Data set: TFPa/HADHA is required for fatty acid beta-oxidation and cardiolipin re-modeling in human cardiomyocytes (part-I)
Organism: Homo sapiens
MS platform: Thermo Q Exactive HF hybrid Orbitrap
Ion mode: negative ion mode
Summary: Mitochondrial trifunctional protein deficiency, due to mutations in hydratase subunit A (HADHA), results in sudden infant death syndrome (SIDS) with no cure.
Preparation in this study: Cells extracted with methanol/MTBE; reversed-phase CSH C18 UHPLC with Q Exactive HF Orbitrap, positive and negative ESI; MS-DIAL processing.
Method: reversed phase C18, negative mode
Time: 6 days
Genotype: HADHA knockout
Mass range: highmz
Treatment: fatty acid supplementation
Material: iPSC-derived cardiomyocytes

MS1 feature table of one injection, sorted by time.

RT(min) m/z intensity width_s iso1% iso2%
5.16 1648.1692 5.8e4 4 73 -
5.16 1665.1939 4.5e4 3 - -
5.16 1655.1800 3.6e4 3 - -
5.16 1656.1411 3.1e4 4 107 -
5.16 1591.1084 2.9e4 3 - -
5.16 1720.1820 2.9e4 4 94 52
5.16 1294.0300 2.5e4 3 72 -
5.16 1728.1812 1.8e4 2 83 -
5.16 1670.1163 1.7e4 6 - -
5.17 1628.1284 4.2e4 1 - -
5.17 1592.1694 4.1e4 2 101 -
5.17 1666.1891 2.6e4 3 70 -
5.18 1559.1261 1.1e5 7 - -
5.18 1578.0951 1.0e5 5 - -
5.18 1482.0882 1.0e5 3 - -
5.18 1618.1893 8.5e4 2 109 -
5.18 1571.1493 8.2e4 2 - -
5.18 1650.1765 5.3e4 3 75 -
5.18 1614.1464 4.9e4 2 - -
5.18 1588.1333 4.1e4 2 - -
5.18 1663.1896 3.9e4 3 138 -
5.18 1704.1812 3.7e4 3 82 61
5.18 1545.1260 3.4e4 3 - -
5.18 1297.8360 3.4e4 3 - -
5.18 1562.1082 2.8e4 1 - -
5.18 1692.1847 2.5e4 2 90 -
5.18 1256.7929 2.5e4 4 - -
5.18 1718.1908 2.1e4 2 98 -
5.18 1617.0866 2.1e4 4 - -
5.18 1686.1858 1.9e4 3 85 72
5.18 1671.1298 1.9e4 3 - -
5.18 1318.0305 1.7e4 2 81 56
5.18 1315.8109 2.0e4 3 79 35
5.19 1298.8391 2.3e4 3 56 21
5.19 1568.1676 1.3e5 2 95 75
5.19 1615.1097 5.6e4 4 70 -
5.19 1554.1442 5.5e4 2 125 -
5.19 1589.1005 3.8e4 4 104 -
5.19 1255.7892 3.7e4 3 - -
5.19 1683.1882 3.4e4 2 93 52
5.19 1676.1853 2.4e4 2 94 -
5.19 1540.1152 7.5e4 3 93 -
5.19 1510.0200 3.8e4 2 118 -
5.20 1535.0349 3.8e4 2 126 -
5.21 1276.0190 1.3e5 2 83 40
5.21 1480.0743 1.0e5 2 78 -
5.21 1562.0753 9.1e4 4 86 -
5.21 1438.0261 4.7e4 3 116 -
5.21 1486.0248 3.9e4 2 89 -
5.21 1550.0177 3.0e4 2 - -
5.21 1621.2041 2.8e4 1 - -
5.21 1497.0609 1.1e5 3 - -
5.21 1440.0856 8.8e4 3 142 -
5.21 1639.1107 7.6e4 2 95 49
5.21 1543.9975 5.8e4 3 114 37
5.21 1423.0109 3.7e4 1 - -
5.21 1343.8162 3.6e4 3 73 42
5.21 1436.0977 3.6e4 2 107 -
5.21 1501.1000 3.4e4 2 33 -
5.21 1486.1319 2.7e4 3 - -
5.22 1717.1882 3.3e4 2 - -
5.22 1989.3469 2.3e4 3 - -
5.22 1627.9550 2.1e4 2 - -
5.23 1293.8671 3.4e4 3 101 75
5.23 1646.1938 1.8e4 2 - -
5.23 1715.6778 1.8e4 2 253 -
5.23 1398.0097 1.2e5 5 - -
5.23 1614.1693 9.5e4 3 22 -
5.23 1446.8657 9.1e4 3 - -
5.23 1442.0905 9.0e4 5 44 -
5.23 1221.8273 5.9e4 4 86 58
5.23 1445.7584 5.9e4 2 92 -
5.23 1246.8572 5.8e4 4 - -
5.23 1446.3086 5.4e4 2 271 -
5.23 1337.9207 4.2e4 3 - -
5.23 1719.2252 3.0e4 2 197 -
5.23 1234.7975 2.8e4 5 - -
5.23 1318.8943 2.3e4 2 - -
5.24 1959.3215 5.7e4 3 132 78
5.24 1522.1101 3.6e4 1 - -
5.24 1557.1969 4.2e4 2 - -
5.24 1292.0517 3.6e4 2 - -
5.24 1994.4205 3.5e4 3 - -
5.24 1260.0232 2.9e4 2 78 -
5.25 1431.0244 3.4e4 4 - -
5.25 1250.7916 2.7e4 3 - -
5.25 1506.1926 1.1e5 2 82 55
5.25 1583.2177 9.6e4 3 93 61
5.25 1992.4112 6.2e4 3 99 -
5.25 1335.9111 5.9e4 4 108 -
5.25 1733.7310 4.5e4 2 - -
5.25 1461.0463 2.9e4 2 63 -
5.25 1967.3932 2.8e4 3 - -
5.25 1370.9772 2.5e4 4 - -
5.25 1603.2182 2.4e4 1 - -
5.26 1472.2672 1.1e5 3 90 -
5.26 1471.8286 1.1e5 2 - -
5.26 1245.0239 8.1e4 2 72 47
5.26 1425.0262 6.9e4 4 43 -
5.26 1495.1262 6.1e4 4 55 -
5.26 1399.0180 5.3e4 1 - -
5.26 1487.0632 4.7e4 2 - -
5.26 1521.1203 4.1e4 3 - -
5.26 1745.7358 3.9e4 2 - -
5.27 1466.0976 1.3e5 2 105 -
5.27 1319.0697 3.4e4 3 - -
5.27 1361.9284 8.4e4 5 95 -
5.27 1271.0403 8.2e4 3 83 44
5.27 1547.1129 4.3e4 3 - -
5.28 1422.0300 1.4e5 4 - -
5.28 1498.2899 1.2e5 2 87 -
5.28 1497.8380 1.1e5 2 96 -
5.28 1638.1812 9.9e4 2 84 62
5.28 1247.8515 9.0e4 6 66 39
5.28 1625.1567 7.5e4 2 67 47
5.28 1586.1897 7.2e4 2 - -
5.28 1499.2474 7.0e4 2 - -
5.28 1650.1660 6.3e4 2 99 -
5.28 1505.1470 6.1e4 2 - -
5.28 1550.1157 5.2e4 2 - -
5.28 1588.0935 5.0e4 2 87 -
5.28 1614.0982 4.8e4 2 94 -
5.28 1624.1475 4.6e4 3 - -
5.28 1528.0951 4.2e4 1 - -
5.28 1678.2024 3.9e4 1 79 -
5.28 1319.8867 3.7e4 4 - -
5.28 1498.7773 3.0e4 2 - -
5.28 1345.9109 2.6e4 3 - -
5.28 1596.0249 2.3e4 3 - -
5.28 1274.8719 2.4e4 2 - -
5.29 1545.0948 2.9e4 4 - -
5.29 1612.0903 2.9e4 1 86 -
5.29 1583.1177 1.9e4 3 - -
5.29 1519.0768 1.2e5 2 - -
5.29 1584.1335 6.0e4 5 91 -
5.29 1363.9315 4.8e4 3 - -
5.29 1272.8676 4.5e4 3 - -
5.29 1617.1243 3.5e4 2 41 -
5.29 1320.8840 2.5e4 4 - -
5.29 1287.8313 2.1e4 5 - -
5.29 1597.0308 1.7e4 1 - -
5.30 1563.1359 6.5e4 3 - -
5.31 1552.1032 2.9e4 3 - -
5.31 1546.0932 2.6e4 3 - -
5.31 1433.9703 1.9e4 2 - -
5.31 1536.1550 7.4e4 3 97 -
5.31 1605.1749 4.0e4 4 60 -
5.31 1482.3123 4.0e4 3 94 42
5.32 1482.8725 2.9e4 2 - -
5.32 1550.0811 4.8e4 3 99 -
5.32 1351.0863 3.2e4 3 - -
5.32 1604.1740 8.5e4 5 - -
5.32 1300.0594 1.9e4 3 - -
5.33 1406.0586 2.0e4 3 115 78
5.33 1526.9082 2.0e4 2 - -
5.34 1522.1103 1.1e5 3 76 -
5.34 1563.1734 6.0e4 3 - -
5.34 1588.1665 5.9e4 6 88 -
5.34 1436.0862 3.6e4 2 38 -
5.34 1886.9101 3.0e4 3 187 -
5.34 1379.9926 3.0e4 6 - -
5.34 1527.3707 2.7e4 2 - -
5.34 1546.1212 2.5e4 2 71 -
5.34 1519.1207 2.4e4 2 - -
5.34 1581.1017 2.1e4 1 70 -
5.34 1381.0211 2.1e4 2 96 55
5.34 1527.3264 1.9e4 2 - -
5.34 1594.1221 9.5e4 3 93 65
5.34 1298.0612 3.0e4 2 83 -
5.34 1572.1246 3.0e4 4 - -
5.34 1505.0889 2.6e4 2 - -
5.34 1919.2938 2.2e4 3 107 49
5.34 1889.4124 1.7e4 2 - -
5.35 1435.0834 1.1e5 2 - -
5.35 1398.0298 1.1e5 3 109 45
5.35 1271.0406 5.8e4 4 100 -
5.35 1549.1880 3.2e4 2 80 35
5.35 1325.9252 2.8e4 2 145 -
5.35 1426.0510 2.2e4 4 - -
5.35 1211.7458 3.0e4 4 74 39
5.35 1338.9355 2.2e4 4 122 -
5.35 1478.1060 1.8e4 2 - -
5.35 1313.9184 1.7e4 4 - -
5.36 1620.1378 6.5e4 2 100 55
5.36 1634.1533 9.5e4 2 96 58
5.36 1654.1964 4.3e4 2 100 46
5.36 1587.1723 4.1e4 3 - -
5.36 1221.0272 3.5e4 2 67 31
5.36 1273.0463 2.7e4 4 - -
5.36 1631.1879 2.6e4 3 - -
5.37 1601.1500 1.1e5 7 - -
5.38 1548.1212 1.2e5 7 75 -
5.38 1648.1583 5.2e4 3 38 16
5.38 1247.0436 3.0e4 2 66 49
5.38 1520.0988 2.0e4 2 - -
5.38 1274.0569 1.8e4 2 41 -
5.39 1600.1477 1.3e5 6 - -
5.39 1584.1792 4.8e4 4 - -
5.39 1488.1080 4.3e4 4 39 -
5.39 1912.9145 4.2e4 2 199 -
